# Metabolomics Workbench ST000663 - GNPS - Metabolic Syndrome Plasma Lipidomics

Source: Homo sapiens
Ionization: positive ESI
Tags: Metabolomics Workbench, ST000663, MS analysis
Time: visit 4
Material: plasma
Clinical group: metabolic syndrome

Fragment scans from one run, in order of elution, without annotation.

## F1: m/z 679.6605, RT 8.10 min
strong (>30%): 59.0632
medium (5-30%): 339.2896 432.3637 577.3328 619.5013
weak (<5%): 240.9504 367.2247 369.3454 379.2966 382.3000 390.3248 431.3299 431.3578 474.3612 523.4650 577.3589 603.5866 619.5187 621.5192 661.5640 661.6213 677.4022

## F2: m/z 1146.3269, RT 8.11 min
strong (>30%): 1146.3179
medium (5-30%): 355.0686 371.1010 429.0879 445.1182 1111.2908
weak (<5%): 221.0805 281.0501 297.0878 341.0182 359.0203 503.1084 519.1344 577.1204 651.1305 741.1932 835.6898

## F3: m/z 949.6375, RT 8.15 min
strong (>30%): 219.1745 949.6401
medium (5-30%): 255.1382 311.2009 764.4241 820.4896 876.5493 932.6108
weak (<5%): 199.0747 203.1424 367.2622 602.3207 614.3224 658.3855 708.3597 714.4488 889.6224 913.6648

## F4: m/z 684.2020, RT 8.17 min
strong (>30%): 429.0906 684.2025
medium (5-30%): 221.0840 281.0531 341.0168 355.0690 359.0254
weak (<5%): 73.0483 147.0633 149.0438 207.0329 266.9983 285.0077 295.1065 324.9882 371.1042 400.9804 401.0003 415.0395 563.0767

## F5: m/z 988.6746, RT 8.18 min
strong (>30%): 219.1775 311.2026 876.5397 928.6432 932.6107
medium (5-30%): 199.0794 255.1403 282.2770 837.6978 928.5685 988.6769
weak (<5%): 837.6805 875.3276 876.5193 876.5626 932.5703

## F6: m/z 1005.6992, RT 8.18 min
strong (>30%): 311.2002 1005.7014
medium (5-30%): 199.0728 219.1730 255.1395 367.2609 764.4302 820.4774 837.6959 876.5378 876.5563 932.5933 932.6245 988.6672 988.7675
weak (<5%): 282.2817 283.2758 283.3046 423.3229 423.3485 932.5740 988.7236

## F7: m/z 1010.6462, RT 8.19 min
strong (>30%): 602.5670 815.7128 816.7124 838.6690 950.6328 975.6564 993.6459 993.6858 1010.6468
medium (5-30%): 184.0697 712.3869 795.4819 816.6782 816.7468 837.6630 838.6985 890.6157 950.6661 975.6341

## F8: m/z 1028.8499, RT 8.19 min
strong (>30%): 391.2863 603.5323 638.5750
medium (5-30%): 149.0211 279.1598 337.2801 339.2886 408.3074 621.5368 638.6061 815.6763 815.7227 838.6581 838.6953 840.6782 840.6967 1011.7549 1028.8368
weak (<5%): 149.0359 341.3203 840.7273

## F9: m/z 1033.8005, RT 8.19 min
strong (>30%): 643.5239
medium (5-30%): 413.2530 413.2715 643.5885 837.6694 842.6456
weak (<5%): 413.2946 837.6876 838.6682

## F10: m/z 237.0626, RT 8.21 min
strong (>30%): 98.9763 158.9975 195.0411
medium (5-30%): 56.9686 116.9632 116.9712 116.9911 159.0301 177.0091 177.0178
weak (<5%): 54.9872 71.9487 114.9499

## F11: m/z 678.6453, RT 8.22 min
strong (>30%): 379.2845 381.3065 433.3045 580.5411 601.5240 661.4525 661.5274 678.6385
medium (5-30%): 59.0685 261.2302

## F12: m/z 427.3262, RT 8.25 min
strong (>30%): 418.3283 427.3277
medium (5-30%): 118.9182 162.9478 185.1224 240.0299 264.2903
weak (<5%): 180.9584

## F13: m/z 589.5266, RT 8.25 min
strong (>30%): 59.0625

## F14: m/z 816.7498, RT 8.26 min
strong (>30%): 184.0737
medium (5-30%): 185.0767 798.6895 814.0778
weak (<5%): 125.0002

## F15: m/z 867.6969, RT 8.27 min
strong (>30%): 838.6870 867.6902
medium (5-30%): 184.0770 185.0805 614.6120 614.6645 806.6107 807.3540
weak (<5%): 632.6443 809.6057

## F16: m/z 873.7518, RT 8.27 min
strong (>30%): 815.6971
medium (5-30%): 184.0739 873.7491

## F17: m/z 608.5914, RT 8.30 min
strong (>30%): 590.5831
medium (5-30%): 236.2366 250.2529 572.5763 608.5903
weak (<5%): 238.2556 254.2448 264.2668 268.2599 354.3768

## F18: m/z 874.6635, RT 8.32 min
strong (>30%): 874.6656
medium (5-30%): 815.5867 816.7020
weak (<5%): 146.9823 184.0713 601.5203 669.6108 691.5975 787.5964 815.7042 837.6816

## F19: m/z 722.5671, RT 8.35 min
strong (>30%): 499.3781 705.5479 722.5685
medium (5-30%): 415.3596 471.3819 645.5193 673.5115
weak (<5%): 233.0824 235.0989 581.5472 673.5335

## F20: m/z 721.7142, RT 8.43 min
strong (>30%): 88.1128 580.5381 604.6058 721.7175
medium (5-30%): 59.0633 149.0234 264.2664 313.1434 314.1496 370.3614 391.2853 392.2859 579.5413 586.5931 616.6034 622.6137 630.6177 634.6121 661.5095 686.5219
weak (<5%): 405.3203 634.6360

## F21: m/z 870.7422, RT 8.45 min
strong (>30%): 870.7490
medium (5-30%): 184.0734 794.6895 812.6221 812.6955
weak (<5%): 59.0622 264.2632 568.3301 632.6354 783.5658 810.5050 810.6568 811.6118 834.6757 852.7215 853.6320 867.8964 867.9192

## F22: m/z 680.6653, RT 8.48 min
strong (>30%): 680.6646
medium (5-30%): 59.0632 495.2644 551.3278 607.3889 663.4531
weak (<5%): 264.2676 381.2977 463.3774 491.4160 604.6010 662.6310 663.5151 678.5319

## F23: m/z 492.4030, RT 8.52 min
strong (>30%): 102.1280
medium (5-30%): 251.0442 363.1685 419.2192 419.2383 419.2602 475.3032 492.3971
weak (<5%): 60.0879 307.0986 307.1106 363.2120 475.2825

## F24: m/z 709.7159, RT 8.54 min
strong (>30%): 88.1134 709.7191
medium (5-30%): 264.2704 604.6012 622.6189
weak (<5%): 236.2413 282.2794 431.3674 443.2893 504.4187 552.3251 586.5937 586.6048 594.5233 622.5952 630.6296 692.4717

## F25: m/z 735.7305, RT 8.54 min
strong (>30%): 88.1133 735.7329
medium (5-30%): 630.6177 648.6253
weak (<5%): 184.0754 264.2709 282.2675 282.2809 339.2890 349.1993 419.3027 437.3130 575.4341 604.5975 612.6031 630.6716 675.6290 718.5425 733.4241

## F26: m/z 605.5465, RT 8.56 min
strong (>30%): 605.5524
medium (5-30%): 236.2402 237.2379 265.2739 279.1155 587.5879
weak (<5%): 215.1294 264.2602 264.2760 283.2784

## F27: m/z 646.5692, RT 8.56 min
strong (>30%): 149.0210 163.0698 391.2890

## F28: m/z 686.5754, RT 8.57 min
strong (>30%): 385.3384 391.2862 429.1007 430.3303 430.3433 431.0865 651.5773
medium (5-30%): 88.1161 149.0257 205.0877 283.0682 296.1438 296.2968 341.0203 342.0081 355.0733 357.3491 429.0747 432.3362 491.0475 651.6006 669.4423

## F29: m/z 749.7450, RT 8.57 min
strong (>30%): 102.1278 749.7463
medium (5-30%): 430.3300 432.3522 450.3549 630.6100 631.6159 632.6278 650.6278 696.5206
weak (<5%): 69.0462 88.1112 100.1148 103.0822 630.6338 648.6202 650.6049 686.5834 689.4357 689.5302 689.5543 731.5167

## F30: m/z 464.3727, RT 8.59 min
strong (>30%): 74.0987 207.0306 223.0622 341.0154 343.0121 429.0931 447.1087 464.3776
medium (5-30%): 88.1154 102.1265 149.0244 149.0567 181.0362 302.2211 343.0285 431.0839 447.1355
weak (<5%): 73.0131 181.0153

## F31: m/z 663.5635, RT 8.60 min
strong (>30%): 278.2833 369.3485 495.2628 645.6387 663.5631
medium (5-30%): 266.2806 279.2882 439.2043 551.3287 607.3907 627.6303 644.6329
weak (<5%): 102.1308 149.1299 243.2103 263.2599 267.2888 296.2870 576.4293 603.4733 615.6093 627.6071

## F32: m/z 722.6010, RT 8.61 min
strong (>30%): 369.3521 722.6005
medium (5-30%): 282.2786 301.2167 383.3319 581.5397 631.6321 668.5552 687.5545 705.5017
weak (<5%): 59.0629 147.1178 233.2245 243.2140 287.2737 319.2261 407.3675 432.3483 631.6046 687.5813 687.6042 705.4562

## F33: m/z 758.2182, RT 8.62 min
strong (>30%): 758.2198
medium (5-30%): 281.0507 341.0179 355.0699 415.0366 429.0878 503.1064
weak (<5%): 147.0663 149.0446 207.0325 221.0838 225.0414 266.9986 295.1032 299.0627 326.9655 359.0283

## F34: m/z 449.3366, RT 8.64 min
strong (>30%): 59.0634 449.3305

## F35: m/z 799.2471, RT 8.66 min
strong (>30%): 391.2818 799.2429
medium (5-30%): 59.0646 149.0202 279.1733
weak (<5%): 113.1364 184.0695

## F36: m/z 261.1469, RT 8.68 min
strong (>30%): 98.9772
medium (5-30%): 99.9761 116.9862 140.0015 158.9966 159.0387 159.9987 160.0375
weak (<5%): 96.9566 101.0072

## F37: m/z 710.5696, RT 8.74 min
strong (>30%): 633.5250
medium (5-30%): 311.1700 577.4604 577.4878 669.2380 710.5740
weak (<5%): 219.1767 255.0995 413.3004 521.4060 575.4470 619.6110 635.6006 693.5001

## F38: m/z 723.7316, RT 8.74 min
strong (>30%): 88.1135 723.7292
medium (5-30%): 618.6186 636.6301
weak (<5%): 250.2514 264.2688 369.3502 370.3568 588.5988 600.6161 624.6307 706.4929

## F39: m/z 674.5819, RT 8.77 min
strong (>30%): 674.5861
weak (<5%): 133.0840 262.2544 308.3018 418.3391 436.3574 656.5537 656.6307 657.4442

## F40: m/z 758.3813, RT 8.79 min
strong (>30%): 758.3808
medium (5-30%): 184.0715 281.0495 299.0649 341.0157 415.0425 429.0881 503.0943 503.1098
weak (<5%): 147.0697 207.0408 221.0869 225.0352 295.1017 299.0864 326.9690 341.0245 355.0680 400.9886 429.1103 461.3730 681.0634

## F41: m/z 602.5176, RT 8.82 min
strong (>30%): 88.1134 602.5240
medium (5-30%): 427.3091 483.3636 572.3249
weak (<5%): 117.0730 195.1240

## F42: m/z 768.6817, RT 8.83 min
strong (>30%): 768.6744
medium (5-30%): 88.1127 467.3705 495.4064 579.5381
weak (<5%): 89.1157 184.0729 389.3105 708.4868 709.5032 733.4244 766.2584

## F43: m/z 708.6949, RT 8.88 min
strong (>30%): 708.6968
medium (5-30%): 59.0633 411.3531 491.4049 519.4383 667.2411
weak (<5%): 59.0843 88.1133 229.1834 264.2676 463.3813 465.4019 632.6348 632.6583 635.5327 673.5978 690.6841 691.5760

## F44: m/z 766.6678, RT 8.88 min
strong (>30%): 766.6727
medium (5-30%): 88.1137 102.1299 581.5356 764.2250
weak (<5%): 184.0716 184.0822 530.8015 579.5293 581.5118 619.4948 660.1888 731.4713

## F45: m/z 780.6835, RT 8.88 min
strong (>30%): 745.6237 780.6797
medium (5-30%): 184.0693 239.0494 257.1197 475.3411 493.3547 577.4716 597.4708 633.4988 633.5258 674.6287 721.4692 721.4845
weak (<5%): 102.1313 146.9832 165.0916 521.4138 597.4951 721.4575 763.5989 763.6309

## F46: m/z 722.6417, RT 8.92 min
strong (>30%): 635.5401 705.4998 722.6358
medium (5-30%): 88.1156 264.2684 315.1428 369.3515 453.2188 579.3526 581.5344 632.6406 704.6933
weak (<5%): 102.1282 327.0684 392.3165 607.5676 703.2104 704.6697

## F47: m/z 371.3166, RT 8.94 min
strong (>30%): 129.0564 166.9474 268.2631 268.9751 354.3531
medium (5-30%): 59.0626 88.1132 147.0686 164.9486 268.9917 285.0084

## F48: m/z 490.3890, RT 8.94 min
strong (>30%): 100.1140 371.2424 490.3881
medium (5-30%): 207.1041 370.0407 393.3229 473.1330 473.3433
weak (<5%): 133.0805

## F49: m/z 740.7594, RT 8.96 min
strong (>30%): 633.6388 740.7520
medium (5-30%): 88.1132 89.1175 264.2659 265.2730 350.3413 621.5635 635.6389 653.6578
weak (<5%): 283.2740 439.3420 632.6483 651.6331 651.6547 658.6663 672.6359 674.6407 682.6396 704.5255 713.5754 723.4155

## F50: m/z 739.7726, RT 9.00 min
strong (>30%): 88.1132 634.6407
medium (5-30%): 89.1170 264.2698 265.2687 349.1991 620.5224 632.6376 633.6448 650.6439 652.6523
weak (<5%): 90.1227 266.2808 282.2734 348.3212 349.3268 580.5250 614.6284 616.6174 616.6425 651.6484 722.5674

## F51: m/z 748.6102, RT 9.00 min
strong (>30%): 748.6101
medium (5-30%): 432.3538 450.3580 492.3701
weak (<5%): 184.0715 282.2803 341.0951 510.3196 640.5728 670.5865 688.6115 730.5695 731.6255

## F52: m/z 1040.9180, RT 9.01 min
strong (>30%): 632.6329 650.6437
medium (5-30%): 264.2695 614.6207

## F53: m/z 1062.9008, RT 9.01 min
strong (>30%): 672.6257 1062.8982
medium (5-30%): 413.2651 1045.8391
weak (<5%): 308.2984

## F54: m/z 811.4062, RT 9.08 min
strong (>30%): 709.3789 811.4028
medium (5-30%): 184.0751
weak (<5%): 600.5064 705.6926 750.6298 751.6260 809.0237

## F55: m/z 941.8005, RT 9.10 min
strong (>30%): 941.7905
medium (5-30%): 184.0728
weak (<5%): 219.1736 659.5136 685.5663 821.5380 839.6050 854.6926 881.4632 881.5115 881.5536 881.5985 881.6404 883.7516 888.7493 906.7469 906.8015 923.7307 923.7564 924.6980 924.7552 924.7948

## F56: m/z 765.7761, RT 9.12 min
strong (>30%): 102.1296 580.5358 765.7757
medium (5-30%): 485.3584 579.5303 579.5434 621.4742 646.6634
weak (<5%): 446.3653 463.3833 705.4875 706.5618

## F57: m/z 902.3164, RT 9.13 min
strong (>30%): 868.6888 902.3101
medium (5-30%): 88.1146

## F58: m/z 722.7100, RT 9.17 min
strong (>30%): 722.7114
medium (5-30%): 59.0629 369.3499 369.3590 646.6688 687.6088
weak (<5%): 147.1209 215.1779 233.2189 243.2117 259.2380 423.3444 423.3658 425.3635 425.3795 449.3612 452.2279 505.4283 581.5426 671.5716 704.6912 705.5446

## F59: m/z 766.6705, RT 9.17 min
strong (>30%): 679.5623 766.6785
medium (5-30%): 88.1135 167.0690 184.0716 579.5227 581.5503 619.5119 736.4919
weak (<5%): 102.1288 581.5269 707.5073 749.4975

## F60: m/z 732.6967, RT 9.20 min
strong (>30%): 732.6949
medium (5-30%): 88.1128 184.0732 697.6013
weak (<5%): 161.1345 185.0732 245.2096 264.2669 337.2599 369.3521 369.3727 370.3553 370.3886 371.3605 435.3759 646.6492 646.6755 672.3332 696.5889 697.4739 715.5022 715.5909

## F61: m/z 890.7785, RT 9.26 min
strong (>30%): 855.7415 890.7723
medium (5-30%): 573.4870 575.5007 577.5225 599.5036 601.5187 603.5293 873.7448
weak (<5%): 261.2226 590.4756 591.4954 593.5053 602.5103 617.5146 837.7399 852.9889 872.7736

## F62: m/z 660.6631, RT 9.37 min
strong (>30%): 660.6568
medium (5-30%): 264.2672 282.2791 292.2898 369.3652 370.3473 370.3643 387.3563 642.6562
weak (<5%): 201.1632 252.2651 291.1954 292.3011 292.3167 310.3058 369.3471 371.3570 371.3726 387.3782 642.6294 643.5743

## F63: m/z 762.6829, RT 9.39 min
strong (>30%): 463.3759 465.3931 467.4069 489.3917 573.4858 601.5168
medium (5-30%): 184.0742 491.4092 517.4220 545.4572 547.4713 575.5016 727.6165 745.6307
weak (<5%): 261.2216 263.2368 337.2725 519.4401
